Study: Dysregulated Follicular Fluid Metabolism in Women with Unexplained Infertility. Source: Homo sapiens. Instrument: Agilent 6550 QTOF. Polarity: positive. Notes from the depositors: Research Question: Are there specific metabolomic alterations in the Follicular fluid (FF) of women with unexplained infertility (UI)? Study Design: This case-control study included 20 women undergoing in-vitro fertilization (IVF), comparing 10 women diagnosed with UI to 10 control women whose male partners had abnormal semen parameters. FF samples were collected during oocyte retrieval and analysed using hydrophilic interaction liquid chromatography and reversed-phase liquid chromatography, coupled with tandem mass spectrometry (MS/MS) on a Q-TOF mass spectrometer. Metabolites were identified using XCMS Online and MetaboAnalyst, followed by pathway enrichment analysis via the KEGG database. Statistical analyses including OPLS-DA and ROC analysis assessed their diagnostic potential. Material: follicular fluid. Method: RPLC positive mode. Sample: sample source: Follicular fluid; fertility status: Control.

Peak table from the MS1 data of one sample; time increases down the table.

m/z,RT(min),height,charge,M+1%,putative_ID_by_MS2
217.1012,2.61,4.9e4,1,10,
160.1307,2.89,2.6e4,1,11,
197.1250,2.89,1.9e4,1,12,
144.0998,3.15,1.9e6,1,6,
202.1775,3.24,2.6e6,1,10,
102.0899,3.27,4.9e4,1,7,
117.0890,3.53,8.8e4,-,-,
188.0679,3.59,4.5e5,1,11,
247.1408,3.59,3.9e5,1,14,
118.0631,3.59,7.2e4,1,10,
144.0784,3.59,6.0e4,1,10,
170.0572,3.59,2.0e4,1,18,
146.0578,3.65,4.9e4,1,11,
107.0426,3.70,2.4e4,-,-,
118.0849,3.95,1.3e5,-,-,C5H12NO2+
218.1354,3.95,9.2e4,1,13,
171.1468,3.95,4.9e4,1,11,
211.1407,4.01,2.8e4,-,-,
100.0743,4.08,1.2e5,1,6,
156.1002,4.20,7.9e6,1,8,
231.1172,4.20,8.5e4,1,10,
110.0950,4.20,6.7e4,-,-,
229.1519,4.40,4.8e5,1,12,
245.0961,4.40,4.7e4,1,10,
346.2180,4.45,1.7e5,1,18,C17H32NO6+
261.1274,4.45,1.5e5,1,11,
227.1720,4.45,1.3e5,1,12,
239.1454,4.45,3.8e4,1,12,
232.0606,4.45,2.9e4,-,-,
208.1302,4.50,2.5e5,1,12,
111.0786,4.50,2.3e4,-,-,
354.0678,4.58,2.9e5,1,15,
206.1142,4.58,3.3e4,1,14,
194.1145,4.58,2.7e4,1,19,
272.1821,4.64,1.6e5,1,14,
245.1325,4.64,1.0e5,1,10,
232.1512,4.64,8.9e4,1,11,
114.0899,4.70,1.0e6,1,6,
259.1115,4.70,5.3e4,1,10,
338.1466,4.70,2.2e4,1,23,C16H21FN3O4+
158.1157,4.77,1.0e6,1,8,
446.2328,4.77,4.4e4,1,24,
246.2031,4.85,3.4e5,1,12,
275.1429,4.85,1.2e5,1,11,
253.1607,4.85,2.3e4,-,-,
344.2021,4.85,2.0e4,1,21,
288.1764,4.85,1.6e4,-,-,
159.0822,4.91,1.8e4,-,-,
257.0535,4.91,1.6e4,1,12,
185.1260,4.98,4.1e5,1,9,
126.0893,4.98,2.2e5,1,7,
241.1512,4.98,9.5e4,1,13,
125.1049,4.98,6.1e4,-,-,
246.1662,4.98,5.6e4,1,15,
487.0852,4.98,4.5e4,1,23,
207.1073,4.98,3.6e4,-,-,
289.1221,4.98,3.2e4,1,12,
102.1261,4.98,2.7e4,-,-,
259.1477,4.98,2.3e4,1,15,
143.1155,4.98,1.7e4,-,-,
305.1530,5.03,1.4e5,1,11,
283.1712,5.03,7.7e4,1,16,
314.1552,5.03,4.3e4,1,18,C13H25NNaO6+
300.1985,5.03,3.1e4,1,20,
273.1263,5.03,2.2e4,1,13,
316.2081,5.09,1.1e6,1,16,
244.1869,5.09,2.6e4,1,15,
289.1582,5.15,1.0e5,1,12,
217.1667,5.15,9.3e4,1,15,
267.1762,5.15,2.2e4,1,15,
400.0728,5.20,9.9e5,1,17,
441.3266,5.20,1.2e5,1,24,
221.1666,5.20,9.2e4,2,29,
153.0759,5.20,8.5e4,1,8,
216.0656,5.20,8.0e4,1,10,
303.1370,5.20,4.9e4,1,14,
255.1554,5.20,2.5e4,1,20,
384.0778,5.26,2.4e6,1,18,
200.0350,5.26,8.4e5,1,8,
138.0528,5.26,4.9e5,1,7,
416.2228,5.26,4.0e5,1,19,
170.1152,5.26,3.5e5,1,8,
152.0682,5.26,1.1e5,-,-,
110.0585,5.26,5.2e4,-,-,
122.0580,5.26,4.2e4,1,15,
130.1567,5.26,3.4e4,1,9,
406.0587,5.26,1.8e4,1,20,
319.1681,5.31,5.9e4,1,13,
297.1865,5.31,2.5e4,-,-,
212.1161,5.31,2.4e4,1,15,
388.2638,5.31,2.2e4,1,21,
303.1734,5.37,4.0e4,1,16,
333.0991,5.37,2.1e4,1,22,
317.1541,5.42,3.6e4,1,14,
304.2071,5.42,3.2e4,1,22,
149.0936,5.42,1.8e4,1,16,
167.1037,5.42,1.7e4,-,-,
259.1614,5.42,1.7e4,-,-,
121.0990,5.42,1.7e4,-,-,
349.1786,5.49,1.7e5,1,14,
